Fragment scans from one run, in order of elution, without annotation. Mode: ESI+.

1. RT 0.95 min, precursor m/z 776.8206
121.0276 12.1
167.0341 18.4
168.0651 11.7
186.0775 12.2
197.0446 19.5
201.1256 12.8
204.0864 20.7
214.0719 21.4
229.1197 21.6
232.0818 10.5
256.0800 13.4
274.0920 100.0
275.0956 29.2
292.1017 31.5
399.1875 38.3
417.1951 12.9
488.2685 12.2
498.2545 19.9
516.2632 21.5
517.2682 11.2
605.3132 38.3
606.3096 11.8

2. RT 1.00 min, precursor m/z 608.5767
121.0294 33.3
125.0223 11.7
138.0537 14.8
144.0667 14.5
151.0378 11.9
166.0498 15.8
167.0316 23.9
171.1125 23.2
186.0759 21.4
197.0459 40.3
199.1069 15.9
204.0860 11.9
214.0717 12.6
215.0578 18.3
217.1182 18.1
227.1021 13.0
232.0831 13.2
256.0832 20.9
274.0915 100.0
275.0943 14.8
292.1009 16.7
369.1776 15.5

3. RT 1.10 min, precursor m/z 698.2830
121.0280 17.4
126.0544 23.1
138.0577 16.4
154.0510 11.7
167.0341 39.3
168.0693 15.0
179.0357 13.5
186.0784 29.2
187.1447 15.4
196.0636 14.2
197.0454 21.5
204.0845 36.6
214.0709 14.1
215.1390 24.8
216.0977 27.3
217.0829 23.9
234.1081 40.9
256.0824 17.0
274.0930 100.0
275.0910 17.0
292.1033 30.8
448.2375 19.2

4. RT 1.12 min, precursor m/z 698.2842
121.0289 20.5
126.0556 15.3
138.0563 16.0
152.0751 13.7
160.0370 15.5
167.0317 28.3
168.0630 13.7
172.0614 17.8
186.0780 30.1
187.1452 26.0
197.0462 35.8
204.0857 22.6
214.0734 14.6
215.1383 27.9
216.1016 17.3
234.1089 24.2
256.0818 16.0
274.0919 100.0
275.0966 18.3
292.1082 37.7
431.2135 13.5
448.2429 16.9

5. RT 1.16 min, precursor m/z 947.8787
121.0263 6.5
126.0534 9.2
138.0537 6.7
167.0329 11.7
168.0676 6.8
179.0340 6.2
186.0762 8.7
196.0637 9.1
197.0141 6.7
197.0427 19.8
197.0710 6.5
204.0854 15.5
214.0739 6.4
232.0881 7.6
256.0796 7.2
274.0925 100.0
275.0912 10.5
292.1024 16.1
366.1425 6.9
543.2537 6.7
603.2989 10.1
731.3240 13.3

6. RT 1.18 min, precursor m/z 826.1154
146.0600 9.7
188.0712 35.7
189.0732 10.8
205.0972 12.7
206.0985 5.3
274.0865 3.3
621.9166 4.2
622.0294 100.0
623.0282 15.5

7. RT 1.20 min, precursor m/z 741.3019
121.0285 13.8
144.0992 20.5
151.0461 22.7
166.0574 15.3
167.0350 37.2
179.0372 14.6
189.0852 21.0
197.0421 31.7
201.1218 14.6
204.0892 31.0
214.0700 18.1
219.1329 13.4
274.0916 100.0
288.1577 13.4
292.1027 29.8
306.1681 17.9
399.1764 20.8
400.1865 14.1
495.1782 23.1
516.2726 14.3
534.2806 54.6
739.3578 13.6

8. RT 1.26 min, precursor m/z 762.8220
121.0279 26.0
126.0577 13.5
150.0554 20.8
167.0368 20.2
168.0462 10.7
172.0631 14.1
173.0939 13.0
179.0302 18.9
197.0441 16.4
204.0890 24.6
214.0729 17.9
238.0747 15.8
256.0787 12.8
274.0918 100.0
275.0908 15.8
292.1031 16.8
316.0995 17.6
324.1440 11.6
388.1584 12.6
400.2063 10.9
469.1790 10.3
577.3120 25.0

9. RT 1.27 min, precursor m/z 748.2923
121.0296 34.8
138.0545 21.9
167.0354 38.9
178.0499 23.8
179.0350 40.3
182.0450 27.1
186.0771 42.5
196.0594 33.0
197.0442 31.4
201.1232 20.6
204.0866 30.8
256.0847 27.4
274.0916 100.0
275.0910 21.7
292.1000 43.2
300.1187 22.2
316.0986 55.0
334.1136 40.9
399.1873 21.9
506.2452 22.9
507.2419 24.0
537.1928 21.0

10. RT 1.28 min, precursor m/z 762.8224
120.0429 12.5
121.0295 19.3
167.0338 33.4
173.0886 13.8
178.0476 11.3
179.0324 18.3
186.0785 26.3
196.0612 18.2
197.0430 13.0
204.0880 24.0
215.0601 12.7
238.0732 19.1
243.1155 11.2
250.0862 16.8
256.0804 30.8
274.0916 100.0
275.0947 20.2
292.1034 39.7
460.2357 17.6
495.1734 11.5
577.3156 41.2
578.3265 28.3

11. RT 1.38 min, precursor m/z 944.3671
126.0548 22.4
138.0554 16.3
167.0317 21.6
175.0858 16.3
186.0788 43.9
197.0467 27.6
204.0898 30.8
214.0687 16.3
232.0771 17.4
274.0612 20.8
274.0928 100.0
276.0923 16.8
292.1022 40.3
307.1157 16.6
308.1124 16.8
324.1371 24.5
368.1271 16.3
495.1800 22.9
719.3073 22.4
737.3089 25.5
738.3055 17.4
939.4037 45.3

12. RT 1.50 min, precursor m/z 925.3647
106.0669 14.6
126.0540 13.2
160.0445 15.5
175.0869 12.5
186.0773 9.6
189.0861 10.4
191.0856 9.8
204.0870 34.2
261.1071 14.3
274.0928 49.0
279.1153 12.3
292.1009 14.8
307.1073 23.5
308.1165 10.6
324.1388 100.0
325.1405 17.5
351.1030 11.1
368.1266 35.6
495.1782 17.9
534.2767 33.6
535.2834 24.7
737.3607 10.7

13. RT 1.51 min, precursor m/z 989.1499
106.0649 8.3
151.0872 11.7
160.0422 9.3
161.0455 4.0
174.0572 12.3
175.0870 11.4
176.0868 3.4
189.0705 7.6
191.0843 10.0
192.0655 4.5
209.0900 5.1
261.1079 5.2
278.1326 4.6
279.1167 9.6
280.1192 4.7
307.1110 37.1
308.1146 9.0
324.1372 100.0
325.1408 13.0
326.1354 8.8
368.1263 29.1
369.1295 8.7

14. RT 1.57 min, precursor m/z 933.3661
106.0639 10.2
138.0549 11.9
167.0361 13.0
179.0336 23.8
186.0777 16.9
196.0619 19.7
197.0449 17.8
204.0861 33.8
217.1198 20.5
238.0734 9.5
274.0916 100.0
275.0951 20.0
292.1019 40.1
316.1019 13.5
318.1590 9.2
324.1346 22.9
334.1143 13.9
366.1399 8.9
559.2231 10.0
603.2976 11.7
660.2795 17.7
876.3927 35.1

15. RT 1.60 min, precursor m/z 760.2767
121.0266 13.6
126.0530 12.3
138.0554 11.7
144.0637 12.7
167.0341 25.9
179.0345 33.4
182.0457 11.7
186.0749 15.7
189.0915 11.7
197.0448 27.7
201.1246 13.2
204.0880 29.2
229.1193 17.9
232.0811 12.4
256.0832 15.8
257.0827 12.7
274.0926 100.0
292.0995 22.9
306.1662 13.7
316.1014 30.9
399.1908 12.8
534.2794 20.3

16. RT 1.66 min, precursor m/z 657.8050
121.0292 20.3
126.0551 20.5
144.0640 15.3
167.0334 26.3
179.0330 23.1
185.0960 16.3
186.0775 28.7
196.0607 15.7
197.0449 32.0
204.0875 33.7
214.0726 16.0
215.0547 28.1
215.1396 94.9
230.1130 30.3
274.0918 100.0
292.1007 32.9
316.1874 16.4
325.1858 19.3
426.2341 27.2
444.2429 68.5
445.2497 25.9
640.3640 16.6

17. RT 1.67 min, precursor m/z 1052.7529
121.0279 4.9
126.0543 7.4
138.0546 7.5
144.0655 5.3
167.0353 16.9
168.0650 6.7
179.0340 6.3
186.0759 10.7
197.0457 16.0
204.0866 33.7
215.0550 10.9
232.0834 4.0
256.0826 7.8
274.0925 100.0
275.0948 18.4
276.0979 4.9
292.1031 39.7
293.1059 6.4
366.1372 9.1
495.1825 13.0
530.2830 4.8
731.3260 4.0

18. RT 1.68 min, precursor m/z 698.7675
121.0281 12.6
126.0549 11.2
167.0344 27.2
179.0344 11.7
185.0919 9.6
186.0762 13.3
196.0609 9.1
197.0450 29.1
203.1030 10.6
204.0870 26.9
214.0712 9.9
215.0558 10.8
247.1111 16.5
256.0816 12.5
274.0923 100.0
275.0951 12.7
292.1032 22.7
293.1052 8.3
316.1330 18.7
334.1425 8.9
446.2609 11.0
449.2053 16.3

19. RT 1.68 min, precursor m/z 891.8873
126.0546 23.2
136.0757 10.4
138.0546 32.0
144.0656 10.6
151.0363 11.0
163.0637 9.2
174.0601 9.8
179.0356 9.0
186.0760 56.4
204.0865 100.0
205.0932 11.8
256.0738 9.2
274.0910 39.2
275.0991 9.2
292.1047 19.1
316.1286 10.7
366.1398 20.2
472.2416 35.9
473.2441 9.6
559.2805 21.8
759.3871 29.4
760.4027 11.7

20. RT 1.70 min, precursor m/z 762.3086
126.0556 16.1
138.0535 16.4
167.0347 15.1
179.0355 30.2
182.0465 18.1
186.0764 19.8
189.0886 20.9
197.0441 28.6
201.1234 13.1
204.0862 29.1
215.0575 12.7
217.1193 17.1
219.1311 13.6
229.1210 23.1
256.0824 13.8
274.0919 100.0
275.0936 12.7
292.1015 20.3
306.1682 23.3
316.1034 45.7
334.1104 12.6
534.2753 40.9

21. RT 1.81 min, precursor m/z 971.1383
106.0649 20.2
160.0433 14.8
174.0554 15.9
192.0488 17.1
211.0721 3.2
333.0906 3.5
350.1169 32.8
351.1190 5.0
622.0292 100.0
623.0314 11.2

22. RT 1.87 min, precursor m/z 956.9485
121.0285 3.7
126.0550 5.4
138.0547 6.1
144.0654 3.7
167.0348 18.9
168.0655 6.6
179.0336 5.8
186.0772 7.3
196.0616 4.7
197.0452 14.6
204.0870 23.4
215.0547 6.2
215.1389 12.1
232.0820 4.0
256.0811 8.6
274.0929 100.0
275.0945 15.7
292.1034 36.8
293.1066 5.6
366.1383 6.2
495.1793 3.8
751.4323 8.7

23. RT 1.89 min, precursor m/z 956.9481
121.0274 6.9
126.0544 8.3
138.0540 5.8
144.0659 6.0
167.0344 20.2
168.0641 6.5
179.0347 10.2
186.0767 12.0
197.0447 11.0
204.0869 31.3
214.0715 7.0
215.0543 9.0
215.1400 9.1
256.0816 12.9
274.0921 100.0
275.0955 16.0
292.1031 42.7
314.1704 7.2
366.1385 6.5
495.1785 7.3
751.4348 12.2
852.4781 5.2

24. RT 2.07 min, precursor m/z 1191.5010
337.2527 11.9
338.2556 4.0
462.2667 100.0
463.2694 29.3
464.2682 8.2
478.2617 5.6
480.2769 71.2
481.2799 18.9
482.2805 5.7
498.2869 60.3
499.2899 15.5
500.2871 5.4
516.2967 15.1
517.3003 4.4
995.5691 3.5
1013.5773 11.8
1014.5814 8.0
1015.5806 3.4
1031.5878 12.7
1032.5911 7.5
1111.5421 10.3
1112.5518 6.0

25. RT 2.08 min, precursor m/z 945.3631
126.0230 5.1
160.0431 100.0
161.0459 6.8
162.0389 6.3
191.0818 12.2
319.2453 5.7
337.2539 7.2
338.2549 7.6
349.1999 4.6
350.1150 37.8
351.1164 8.8
420.2163 3.9
462.2660 69.6
463.2696 19.6
464.2599 8.1
480.2763 31.1
481.2780 8.3
482.2836 5.4
498.2889 14.6
499.2883 5.3
500.2907 5.7
648.3718 4.6

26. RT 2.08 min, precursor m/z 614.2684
126.0214 10.9
199.1477 4.6
208.0639 8.1
209.1335 4.4
213.1641 4.3
227.1438 8.0
227.1781 4.5
241.1949 3.1
319.2417 9.1
320.2419 3.5
337.2521 39.1
338.2547 9.2
462.2662 100.0
463.2694 28.8
464.2676 7.7
480.2763 14.5
481.2794 4.8
498.2859 5.2

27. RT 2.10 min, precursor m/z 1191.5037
337.2525 15.0
338.2563 3.6
462.2669 100.0
463.2699 29.5
464.2681 7.8
480.2771 87.0
481.2809 22.1
482.2768 7.4
498.2875 60.4
499.2901 16.6
500.2873 6.7
516.2989 14.6
517.3005 3.4
1013.5772 11.7
1014.5787 5.3
1015.5834 3.2
1031.5880 10.5
1032.5912 7.4
1033.5911 4.4
1094.5323 3.1
1111.5460 6.2
1112.5480 5.9

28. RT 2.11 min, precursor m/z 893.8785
126.0211 6.3
208.0620 4.6
227.1450 6.0
319.2410 7.8
337.2519 29.6
338.2561 12.6
462.2668 100.0
463.2709 36.9
464.2683 9.9
480.2754 56.0
481.2769 20.6
482.2745 6.5
498.2866 24.2
499.2870 6.6
500.2854 4.0
516.2990 8.8
780.4577 3.3

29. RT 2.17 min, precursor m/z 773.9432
126.0219 48.2
128.0182 3.1
159.1169 4.4
161.1332 3.9
199.1491 4.2
208.0639 4.6
300.1255 4.0
309.2570 3.2
314.1438 3.9
319.2421 9.3
337.2516 29.4
338.2546 5.6
355.2628 18.2
356.2666 7.0
450.2641 5.3
462.2665 55.0
463.2703 17.9
464.2653 4.4
480.2766 100.0
481.2794 27.3
482.2778 9.9
498.2841 12.9

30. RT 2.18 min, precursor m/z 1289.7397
126.0204 11.3
204.0884 8.3
274.0909 7.3
337.2503 6.6
355.2621 9.4
462.2656 34.0
463.2687 10.7
465.2662 6.0
478.2648 11.9
480.2761 100.0
481.2816 40.2
482.2784 17.3
496.2722 28.5
498.2868 44.8
499.2966 12.5
514.2828 14.6
515.2809 8.2
516.3022 8.7
517.3065 6.4
538.2815 7.4
1031.5879 21.1
1032.5892 9.4

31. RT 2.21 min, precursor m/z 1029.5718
126.0218 34.3
335.2345 14.7
337.2543 13.6
353.2473 17.3
448.2490 7.3
460.2507 15.8
462.2655 36.7
463.2683 11.6
464.2727 8.8
476.2438 8.0
478.2619 85.4
479.2654 18.6
480.2760 58.8
481.2821 13.1
496.2712 100.0
497.2764 30.0
498.2774 13.5
499.2763 7.6
512.2654 12.6
514.2837 27.3
515.2856 8.0
536.2627 7.4

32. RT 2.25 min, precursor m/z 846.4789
126.0221 4.8
208.0651 5.8
267.1736 10.9
268.1774 3.1
285.1836 4.1
313.1796 3.0
319.2416 7.0
331.1884 9.8
337.2508 30.0
338.2560 8.1
462.2664 100.0
463.2691 29.9
464.2674 6.0
480.2772 32.7
481.2785 11.2
498.2863 12.8
499.2889 3.7
516.2966 3.3

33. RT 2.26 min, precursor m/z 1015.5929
208.0634 3.7
319.2450 4.2
337.2520 17.8
338.2535 7.6
462.2662 100.0
463.2689 32.8
464.2692 10.7
480.2756 42.4
481.2804 15.5
482.2782 5.5
498.2868 28.1
499.2916 7.5
500.2874 3.4
516.2968 10.2
517.2996 3.5

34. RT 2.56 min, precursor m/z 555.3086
85.0295 28.0
93.0704 19.2
95.0808 16.9
107.0854 22.4
121.0999 18.2
122.0263 19.4
126.0217 25.6
130.0489 34.6
133.1017 16.6
144.1007 21.9
160.0434 22.2
163.1494 18.0
165.0928 20.1
184.0734 22.9
187.1488 16.4
189.1623 17.1
231.1747 26.3
291.1631 17.8
333.2060 35.3
375.2698 16.9
518.2836 18.9
555.3063 100.0

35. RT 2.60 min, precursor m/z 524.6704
106.0643 51.6
107.0700 7.2
109.0985 6.6
114.0355 36.6
146.0611 7.5
160.0431 100.0
161.0463 10.3
163.0870 13.8
173.0705 19.7
191.0830 12.4
201.0667 29.1
208.1075 11.9
213.0667 13.7
217.0656 7.1
241.0640 8.8
259.0711 28.5
260.0734 7.4
279.1100 8.5
287.0841 12.1
296.1374 6.6
333.0891 32.1
334.0947 11.9

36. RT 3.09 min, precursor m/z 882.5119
104.1068 29.6
184.0739 67.9
185.0761 5.5
258.1101 4.4
437.1899 6.3
450.2951 12.6
451.3014 3.7
468.3069 100.0
469.3103 21.9
470.3136 8.3

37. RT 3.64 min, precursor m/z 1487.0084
104.1069 7.2
184.0741 9.2
496.3399 100.0
497.3430 23.2
498.3451 4.5
991.6711 49.2
992.6754 22.4
993.6801 7.0

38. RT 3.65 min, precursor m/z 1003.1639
104.1063 38.3
184.0741 37.3
459.2483 28.5
460.2508 6.0
478.3281 7.7
496.3391 100.0
497.3415 30.5
498.3408 5.2
508.3393 3.7
510.3541 4.6
518.3205 75.5
519.3242 17.4
520.3285 4.0
991.6697 13.7
992.6718 7.6

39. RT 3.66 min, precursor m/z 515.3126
86.0944 4.7
104.1068 45.8
146.9821 26.5
164.9925 3.4
184.0743 4.5
216.9788 3.9
313.2733 31.2
415.2222 3.4
449.2000 3.2
459.2476 100.0
460.2506 11.2
478.3272 5.1

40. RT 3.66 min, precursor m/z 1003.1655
104.1069 42.4
105.1100 7.1
184.0735 38.0
258.0940 3.4
459.2490 32.8
460.2562 6.1
461.2546 3.9
478.3286 3.7
496.2690 3.8
496.3378 100.0
497.3413 35.2
498.3430 3.9
499.3490 3.5
508.3371 6.8
510.3470 5.4
518.3220 83.9
519.3215 26.0
520.3293 8.6
599.4342 3.4
991.6699 13.0
992.6727 5.7
1003.1656 5.5

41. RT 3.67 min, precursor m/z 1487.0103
104.1069 21.0
105.1073 4.9
184.0745 23.7
459.2455 7.9
478.3003 4.6
478.3321 7.0
479.3263 5.2
496.1913 4.6
496.3393 100.0
497.3417 21.7
498.3457 5.0
510.3566 4.9
518.3186 32.9
519.3186 5.8
599.4386 4.3
991.6735 36.4
992.5875 5.7
992.6727 30.8
993.6216 4.7
993.6891 5.3
1013.6490 4.3
1014.6504 4.4

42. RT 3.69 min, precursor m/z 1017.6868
104.1061 9.9
184.0740 100.0
185.0764 6.2
459.2471 5.8
496.3387 59.4
497.3426 13.8
518.3198 8.0
519.3247 4.4
522.3548 37.4
523.3579 9.7
1017.6877 11.6

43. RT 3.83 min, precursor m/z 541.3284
86.0956 3.8
104.1063 39.6
146.9819 27.6
184.0732 4.2
339.2891 19.2
340.2923 5.2
485.2628 100.0
486.2658 11.9

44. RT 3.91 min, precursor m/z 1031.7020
104.1070 45.1
105.1106 6.7
184.0737 63.5
185.0801 7.5
258.1088 3.5
473.2652 4.1
485.2593 12.0
492.3549 3.6
504.3477 4.0
505.3498 5.5
510.2836 9.5
510.3549 100.0
511.2954 4.3
511.3577 29.9
512.3499 9.3
522.3561 88.5
523.2592 4.1
523.3584 33.6
524.3641 10.2
532.3368 10.9
544.3379 12.2
1031.7001 26.4

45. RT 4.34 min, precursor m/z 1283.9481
104.1059 17.1
184.0739 100.0
185.0764 7.0
487.2782 5.4
507.3678 3.2
524.3102 3.0
524.3695 54.1
525.3746 14.0
546.3505 11.4
547.3521 3.1
760.5791 28.1
761.5870 13.3
1283.9539 14.3

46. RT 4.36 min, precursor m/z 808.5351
86.0947 4.1
104.1066 62.4
105.1086 9.7
146.9831 19.1
184.0732 34.7
198.0900 4.9
293.2097 5.2
443.2479 4.5
487.2785 100.0
488.2776 25.7
489.2888 4.9
490.2859 4.2
505.1060 4.1
524.3693 8.7
538.3926 3.5
543.3386 4.3
544.3520 4.9
546.2595 4.9
546.3520 98.2
547.3573 34.3
548.3571 5.1
805.5276 4.0

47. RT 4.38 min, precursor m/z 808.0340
86.0941 4.3
104.1071 63.1
105.1081 8.5
146.9818 16.1
184.0742 33.6
239.2340 3.3
341.3049 6.5
487.2786 87.0
488.2842 23.6
489.2885 4.6
506.3653 5.5
524.3914 3.6
538.3877 3.7
543.3260 3.7
543.8473 3.4
546.3511 100.0
547.3552 25.4
548.3592 6.1
549.3720 4.9
603.5229 3.4
805.5308 7.0
806.0087 4.1

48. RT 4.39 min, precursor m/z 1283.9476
104.1066 9.3
184.0742 100.0
185.0773 9.5
487.2789 4.0
506.3569 3.9
524.3699 42.9
525.3731 15.7
546.3511 11.3
547.3492 6.0
760.5842 29.5
761.5836 18.8
762.5896 7.2
1283.9556 13.8

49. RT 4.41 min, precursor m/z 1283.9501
86.0976 7.1
104.1062 18.9
105.1081 5.8
183.8620 3.6
184.0389 5.1
184.0740 100.0
185.0765 6.1
487.2685 4.4
522.3591 3.9
524.3671 37.7
525.3709 15.2
526.3731 6.0
539.4011 3.6
546.3514 9.0
547.3548 6.1
599.5103 5.2
760.5853 39.6
761.5908 18.2
762.5843 5.4
763.5923 4.2
782.5580 6.4
1283.9602 16.2

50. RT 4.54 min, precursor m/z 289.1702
106.0632 13.1
107.0632 4.7
130.0667 4.8
133.1003 5.0
153.0788 5.1
156.0813 6.6
166.0563 4.7
180.0579 4.7
180.0835 11.3
181.0842 7.1
182.0961 13.0
183.1027 15.5
196.1154 7.6
197.1077 19.9
198.1165 100.0
199.1178 22.2
199.1621 5.0
200.1216 4.7
243.1874 4.6
245.8717 4.6
287.1544 4.8
289.1725 7.8

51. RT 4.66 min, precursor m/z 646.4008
167.0979 4.8
184.0761 4.3
199.0200 16.0
469.3650 100.0
470.3697 38.2
471.3700 8.7
627.3907 3.5
629.3930 3.1
646.3992 9.3

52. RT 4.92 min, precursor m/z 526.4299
86.1004 7.0
89.0586 11.8
104.1074 13.2
125.0011 4.8
133.0840 12.0
149.1231 5.7
177.1145 7.7
184.0742 100.0
184.8950 5.9
184.9302 7.4
185.0853 9.4
186.0775 5.5
198.8700 5.9
221.1361 5.3
249.1645 6.1
327.2023 15.3
341.2995 10.7
419.2227 6.2
447.2871 4.4
468.2113 5.9
507.3084 5.0
524.3695 11.8

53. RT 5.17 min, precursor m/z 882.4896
102.0886 6.8
155.0043 6.2
184.0712 10.4
206.0585 8.3
265.9119 6.0
277.2160 11.0
285.9743 6.2
287.0069 5.9
305.9106 7.9
305.9804 100.0
306.9803 27.0
324.2064 5.9
396.0785 7.4
495.1620 5.9
527.2700 6.6
577.5101 6.8
578.5232 7.9
579.5213 6.0
598.4949 6.2
600.2256 6.0
627.5084 8.1
882.4976 28.9

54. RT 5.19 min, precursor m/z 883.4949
123.1149 7.3
146.9846 16.8
150.1341 8.0
164.9906 8.6
184.0728 7.3
190.1196 8.0
206.0585 12.0
264.2805 7.1
285.0018 7.3
289.9858 10.0
297.1265 7.5
303.9889 10.0
305.9807 100.0
306.9825 59.4
323.0134 7.1
467.2725 8.0
600.5084 7.5
603.5329 10.2
605.5352 8.9
627.5298 10.4
783.5719 7.3
883.4976 12.6

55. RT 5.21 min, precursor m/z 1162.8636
86.0940 7.1
146.9823 57.3
164.9906 11.6
184.0749 29.5
323.1995 6.5
478.3182 6.9
556.2738 6.3
598.4832 5.7
599.5011 26.6
600.4923 6.9
628.6960 6.1
723.4945 27.2
724.5081 9.1
725.5184 8.7
760.5885 8.3
781.5419 5.3
781.5883 5.5
782.4823 8.7
782.5679 100.0
783.4586 8.3
783.5706 43.1
784.5774 17.1

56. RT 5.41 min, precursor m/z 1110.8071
86.0945 4.2
146.9829 19.1
164.9938 5.3
577.5170 9.1
578.5203 6.0
599.5015 20.6
600.5051 7.0
601.5002 5.8
723.4930 25.1
724.4980 14.0
725.5049 4.9
782.3954 3.2
782.5659 100.0
783.5706 37.6
784.5762 14.3

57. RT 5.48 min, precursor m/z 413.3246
163.0142 7.4
164.0277 6.3
202.8723 6.8
413.3238 100.0

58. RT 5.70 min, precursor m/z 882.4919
81.0675 6.2
95.0880 5.8
102.0923 6.2
104.1060 8.9
226.0063 7.8
240.9106 8.2
278.2017 6.9
283.9954 19.7
285.0086 8.6
291.1908 7.1
305.9819 100.0
306.9812 21.9
307.1332 6.9
578.5195 6.2
579.5383 6.7
603.5324 10.9
660.2601 6.6
725.5082 6.0
782.5341 6.4
783.5590 8.4
862.5137 6.0
882.4957 19.8

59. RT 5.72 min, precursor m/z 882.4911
103.0991 6.4
104.1092 8.5
105.0678 4.4
137.0534 4.6
138.0507 6.4
153.1258 5.3
283.0212 6.2
303.9551 6.2
303.9855 5.6
304.9531 5.0
305.9804 100.0
306.9828 31.1
307.9848 6.7
577.5177 6.5
578.5287 8.6
603.5347 6.0
604.5382 5.4
782.9881 5.0
783.5369 5.0
812.6066 4.7
880.4600 5.0
882.4890 26.2

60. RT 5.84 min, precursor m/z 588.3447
105.9248 7.2
106.0636 100.0
107.0632 10.8
118.0658 6.3
160.0425 5.7
174.0569 7.4
192.0511 7.2
205.0336 7.4
211.0668 4.8
256.2652 11.0
341.2737 5.5
344.2886 4.2
345.2982 4.8
350.8762 6.1
571.3385 7.2

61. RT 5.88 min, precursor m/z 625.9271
99.9908 5.4
117.0941 7.7
133.0858 5.6
155.0192 5.4
177.1129 10.1
245.9364 5.7
246.9348 5.0
290.9374 7.7
291.9355 6.0
341.3110 5.5
353.9646 6.9
416.9673 5.4
477.9928 5.4
540.0114 6.7
541.0070 25.9
542.0060 7.2
559.0181 7.9
622.0278 29.6
623.0334 100.0
623.1264 6.6
623.1661 5.5
624.0346 42.1

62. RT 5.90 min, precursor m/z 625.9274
133.0890 8.4
245.9376 4.6
283.9642 5.9
289.9485 8.2
311.9412 5.3
312.9504 5.1
351.9514 5.8
375.9642 5.6
393.9700 4.8
414.9804 7.5
421.2399 5.0
475.9973 7.5
477.0081 6.2
477.9941 5.8
478.9920 6.6
540.0047 5.1
541.0077 21.5
542.0157 6.7
559.0169 6.4
622.0264 13.5
623.0313 100.0
624.0361 33.4

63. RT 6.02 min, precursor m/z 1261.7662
86.0912 6.3
104.1066 7.6
126.0517 6.7
138.0570 11.1
144.0666 5.5
146.9885 6.7
168.0629 8.6
186.0775 39.6
204.0876 58.5
205.0874 6.9
206.0958 8.2
305.9914 6.0
366.1391 100.0
367.0879 7.0
367.1429 29.2
368.0806 6.0
368.1468 5.5
572.5217 12.0
780.5328 6.3
782.5656 5.8
783.5693 8.9
784.5795 6.3

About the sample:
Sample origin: Mus musculus
MS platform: impact
Study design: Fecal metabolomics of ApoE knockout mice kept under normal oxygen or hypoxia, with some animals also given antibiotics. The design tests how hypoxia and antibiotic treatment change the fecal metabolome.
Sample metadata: material: feces; genotype: ApoE knockout
Study: ApoE-Knockout Mice Hypoxia Antibiotics
